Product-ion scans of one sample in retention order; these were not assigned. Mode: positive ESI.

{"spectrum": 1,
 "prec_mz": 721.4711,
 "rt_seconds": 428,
 "ms2": [[200.9546, 3], [307.2697, 2], [349.2379, 1], [721.4713, 100]]}

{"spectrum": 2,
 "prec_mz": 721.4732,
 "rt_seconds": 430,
 "ms2": [[200.9514, 4], [262.9162, 4], [307.2659, 4], [695.4107, 4], [719.4323, 15], [721.4692, 100]]}

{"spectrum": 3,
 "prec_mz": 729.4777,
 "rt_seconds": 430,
 "ms2": [[120.9905, 3], [133.0856, 3], [200.9528, 5], [226.9546, 3], [227.2042, 4], [708.7677, 4], [709.0910, 4], [727.4254, 6], [727.9365, 6], [729.4770, 100]]}

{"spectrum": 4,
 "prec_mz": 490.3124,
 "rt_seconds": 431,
 "ms2": [[73.0314, 2], [80.9488, 3], [105.0327, 3], [185.1155, 4], [218.9206, 3], [220.9361, 2], [251.0614, 3], [265.0826, 20], [303.2270, 3], [487.3230, 17], [488.3296, 6], [490.3120, 100]]}

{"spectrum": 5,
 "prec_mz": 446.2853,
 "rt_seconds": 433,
 "ms2": [[128.9527, 6], [443.2921, 8], [443.3315, 7], [444.3032, 7], [446.2867, 100]]}

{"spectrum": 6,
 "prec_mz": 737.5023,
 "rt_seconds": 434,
 "ms2": [[694.4141, 1], [694.7426, 1], [737.5024, 100]]}

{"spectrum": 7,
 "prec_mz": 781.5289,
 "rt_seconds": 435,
 "ms2": [[133.0866, 2], [158.9626, 3], [174.9512, 3], [226.9592, 2], [276.2292, 11], [277.2336, 2], [303.2360, 3], [307.2632, 2], [738.0967, 3], [738.4315, 5], [738.7666, 3], [779.8109, 2], [781.5291, 100]]}

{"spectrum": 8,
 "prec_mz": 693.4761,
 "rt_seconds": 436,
 "ms2": [[107.0709, 2], [158.9659, 2], [216.9245, 5], [226.9523, 7], [294.8842, 2], [307.2652, 2], [625.3376, 2], [650.0452, 2], [650.3771, 3], [690.3992, 2], [693.4750, 100]]}

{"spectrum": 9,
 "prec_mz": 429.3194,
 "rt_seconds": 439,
 "ms2": [[97.1036, 1], [109.0997, 1], [158.9658, 1], [226.9518, 1], [311.2953, 48], [312.2972, 10], [313.3034, 1], [429.3190, 100]]}

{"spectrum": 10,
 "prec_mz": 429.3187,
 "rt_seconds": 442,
 "ms2": [[90.9774, 8], [158.9624, 7], [311.2950, 100], [312.2998, 31], [313.3042, 5], [429.3210, 11]]}

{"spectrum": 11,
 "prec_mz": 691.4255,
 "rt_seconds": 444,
 "ms2": [[90.9752, 5], [200.9534, 7], [226.9520, 16], [669.3912, 11], [669.7306, 27], [670.0623, 23], [688.4359, 9], [689.4424, 73], [691.4251, 100]]}

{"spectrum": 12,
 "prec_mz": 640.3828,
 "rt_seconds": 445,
 "ms2": [[89.0588, 7], [128.9538, 4], [227.2012, 7], [254.8943, 4], [596.0131, 12], [596.3436, 5], [596.6880, 4], [640.3811, 100]]}

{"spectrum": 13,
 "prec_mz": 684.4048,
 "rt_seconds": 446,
 "ms2": [[158.9625, 5], [216.9277, 8], [218.9196, 5], [227.2032, 4], [307.2621, 7], [640.0466, 17], [640.3737, 17], [640.7120, 6], [641.0538, 6], [681.4281, 4], [684.4078, 100]]}

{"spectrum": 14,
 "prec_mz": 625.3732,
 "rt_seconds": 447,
 "ms2": [[269.9366, 1], [289.9488, 1], [331.9541, 3], [351.9608, 1], [393.9692, 5], [413.9760, 2], [415.9727, 2], [455.9878, 3], [475.9951, 4], [477.9889, 5], [478.9881, 1], [540.0059, 14], [541.0132, 2], [558.0154, 5], [559.0151, 1], [622.0284, 100], [623.0318, 25], [625.3712, 8]]}

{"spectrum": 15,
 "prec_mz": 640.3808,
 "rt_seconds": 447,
 "ms2": [[178.1159, 2], [227.2016, 3], [307.2646, 2], [525.2915, 2], [596.0197, 10], [596.3552, 11], [596.6841, 5], [597.0179, 2], [602.8672, 2], [613.3420, 2], [637.3619, 2], [640.3799, 100]]}

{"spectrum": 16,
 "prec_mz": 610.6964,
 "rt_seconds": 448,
 "ms2": [[89.0600, 2], [109.1020, 2], [128.9542, 1], [200.9540, 9], [393.2072, 2], [537.2865, 2], [566.6658, 3], [567.0043, 3], [567.3398, 2], [607.3659, 2], [607.8739, 2], [610.6944, 100]]}

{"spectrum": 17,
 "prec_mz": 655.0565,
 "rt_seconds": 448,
 "ms2": [[200.9523, 4], [349.1756, 4], [581.3532, 5], [610.6956, 42], [611.0300, 44], [611.3582, 12], [611.6994, 8], [612.0332, 6], [640.0550, 4], [655.0546, 100]]}

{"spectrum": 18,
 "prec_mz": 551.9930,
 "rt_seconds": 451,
 "ms2": [[158.9667, 5], [226.9435, 6], [393.2080, 6], [519.3310, 6], [551.9933, 100]]}

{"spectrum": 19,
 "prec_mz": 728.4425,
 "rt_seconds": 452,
 "ms2": [[89.0585, 1], [133.0849, 2], [216.9227, 1], [226.9530, 1], [307.2630, 6], [308.2636, 2], [309.2700, 1], [533.1254, 1], [662.3986, 1], [663.4107, 1], [725.4390, 1], [728.4414, 100]]}

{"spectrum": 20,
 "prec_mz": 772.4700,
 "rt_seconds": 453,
 "ms2": [[133.0865, 1], [226.9506, 3], [255.2356, 2], [256.2349, 1], [307.2638, 3], [308.2673, 1], [309.2788, 1], [632.8582, 1], [684.4164, 1], [706.4243, 5], [706.9301, 5], [707.4292, 3], [768.7896, 1], [772.4677, 100]]}

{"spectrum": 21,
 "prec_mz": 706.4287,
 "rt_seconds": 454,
 "ms2": [[90.9768, 1], [95.0857, 1], [119.0847, 1], [128.9545, 1], [133.0869, 2], [158.9633, 1], [177.1116, 1], [200.9514, 1], [226.9527, 1], [307.2635, 5], [308.2714, 1], [309.2753, 1], [368.8791, 1], [507.2748, 1], [508.2823, 1], [640.3865, 1], [640.8912, 1], [644.0096, 1], [670.3990, 1], [670.9024, 1], [703.4211, 1], [704.4433, 1], [706.4293, 100]]}

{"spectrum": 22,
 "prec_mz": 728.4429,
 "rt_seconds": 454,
 "ms2": [[89.0596, 2], [133.0837, 3], [177.1133, 2], [218.9200, 1], [226.9650, 1], [255.2336, 7], [256.2353, 1], [307.2642, 6], [308.2713, 1], [507.2671, 3], [662.4022, 4], [662.9058, 5], [663.4070, 1], [709.4390, 1], [709.7573, 3], [710.4271, 1], [725.4260, 1], [728.4428, 100]]}

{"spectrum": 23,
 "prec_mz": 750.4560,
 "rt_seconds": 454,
 "ms2": [[89.0615, 3], [128.9515, 2], [216.9234, 4], [226.9498, 3], [307.2657, 6], [507.2706, 4], [684.4207, 17], [684.9191, 11], [706.9551, 2], [709.7482, 2], [747.4760, 3], [750.4554, 100]]}

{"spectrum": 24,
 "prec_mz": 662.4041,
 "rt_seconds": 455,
 "ms2": [[133.0859, 1], [200.9525, 2], [216.9220, 1], [227.2032, 1], [262.9199, 1], [307.2620, 6], [308.2651, 1], [309.2791, 1], [659.3932, 1], [660.4307, 1], [662.4025, 100]]}

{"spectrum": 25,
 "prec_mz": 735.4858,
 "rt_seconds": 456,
 "ms2": [[128.9500, 4], [200.9499, 6], [216.9205, 4], [226.9536, 5], [305.2447, 10], [326.9023, 3], [706.4333, 7], [706.9329, 3], [732.5101, 5], [733.4376, 4], [735.4886, 100]]}

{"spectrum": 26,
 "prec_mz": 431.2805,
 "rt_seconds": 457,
 "ms2": [[90.9767, 17], [158.9634, 14], [226.9507, 11], [311.2924, 20], [431.2783, 100]]}

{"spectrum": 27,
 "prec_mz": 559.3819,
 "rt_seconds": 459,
 "ms2": [[158.9643, 1], [556.3912, 11], [557.3952, 3], [559.3816, 100]]}

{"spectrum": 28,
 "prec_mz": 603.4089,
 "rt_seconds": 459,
 "ms2": [[192.9227, 3], [200.9536, 3], [215.1251, 2], [216.9277, 2], [600.4166, 15], [600.6980, 2], [601.0332, 2], [601.3730, 3], [601.4099, 4], [603.4082, 100]]}

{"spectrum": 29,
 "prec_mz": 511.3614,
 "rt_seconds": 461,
 "ms2": [[287.0628, 6], [511.3602, 100]]}

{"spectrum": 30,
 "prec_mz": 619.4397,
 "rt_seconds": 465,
 "ms2": [[125.9908, 1], [206.9715, 1], [245.9387, 1], [248.9798, 1], [269.9363, 1], [274.9312, 1], [287.9468, 1], [289.9446, 1], [290.9261, 1], [291.9389, 1], [311.9510, 1], [329.9582, 1], [331.9532, 3], [333.9498, 1], [351.9622, 2], [353.9540, 1], [373.9666, 1], [393.9703, 5], [395.9661, 1], [411.9816, 1], [413.9754, 3], [414.9644, 1], [415.9745, 3], [416.9631, 1], [455.9890, 5], [457.9868, 2], [475.9941, 5], [477.9901, 8], [496.0071, 1], [540.0057, 21], [541.0090, 1], [558.0158, 7], [559.0195, 1], [596.6911, 1], [602.0276, 1], [619.4401, 100]]}

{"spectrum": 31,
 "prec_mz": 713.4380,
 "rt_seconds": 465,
 "ms2": [[90.9804, 2], [133.0846, 2], [158.9662, 3], [200.9514, 2], [226.9519, 5], [281.2499, 2], [283.2644, 2], [307.2600, 2], [520.2692, 2], [647.3941, 2], [711.4485, 4], [713.4382, 100]]}

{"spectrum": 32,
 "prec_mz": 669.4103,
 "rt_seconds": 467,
 "ms2": [[99.0807, 1], [158.9633, 1], [177.1131, 1], [200.9509, 1], [216.9282, 1], [226.9509, 1], [283.2609, 1], [307.2630, 3], [308.2700, 1], [533.1296, 1], [667.4268, 1], [669.4118, 100]]}

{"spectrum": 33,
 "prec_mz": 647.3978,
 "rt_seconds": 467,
 "ms2": [[133.0854, 1], [200.9543, 1], [307.2650, 2], [626.0462, 1], [647.3980, 100]]}

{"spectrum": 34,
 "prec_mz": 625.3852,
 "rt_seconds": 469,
 "ms2": [[289.9440, 1], [331.9556, 1], [393.9700, 3], [413.9773, 2], [415.9738, 2], [455.9870, 2], [475.9936, 2], [477.9892, 5], [540.0056, 13], [541.0101, 2], [558.0179, 4], [622.0290, 100], [623.0313, 27], [625.3849, 60]]}

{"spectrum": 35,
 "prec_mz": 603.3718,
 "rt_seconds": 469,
 "ms2": [[95.0858, 1], [307.2631, 1], [603.3709, 100]]}

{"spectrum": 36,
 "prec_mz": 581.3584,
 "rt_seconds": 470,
 "ms2": [[307.2628, 1], [581.3580, 100]]}

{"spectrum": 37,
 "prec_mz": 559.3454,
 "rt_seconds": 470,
 "ms2": [[307.2650, 2], [559.3450, 100]]}

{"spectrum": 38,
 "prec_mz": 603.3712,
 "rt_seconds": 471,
 "ms2": [[89.0602, 1], [262.9244, 1], [307.2669, 1], [537.3274, 7], [537.8297, 2], [601.3625, 1], [603.3718, 100]]}

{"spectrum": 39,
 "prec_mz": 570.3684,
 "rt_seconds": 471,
 "ms2": [[89.0637, 1], [123.1173, 2], [128.9488, 1], [133.0838, 1], [177.1120, 1], [226.9517, 1], [307.2634, 7], [308.2663, 2], [437.2320, 1], [537.3324, 100], [537.8337, 56], [538.3312, 25], [538.8401, 7], [567.3322, 2]]}

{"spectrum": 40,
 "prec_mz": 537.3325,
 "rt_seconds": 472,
 "ms2": [[307.2636, 2], [537.3317, 100]]}

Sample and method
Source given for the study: Marine Sediment
Instrument: impact
This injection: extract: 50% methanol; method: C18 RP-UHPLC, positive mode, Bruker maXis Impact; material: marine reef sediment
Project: SEED Sediment Samples Dec 2018
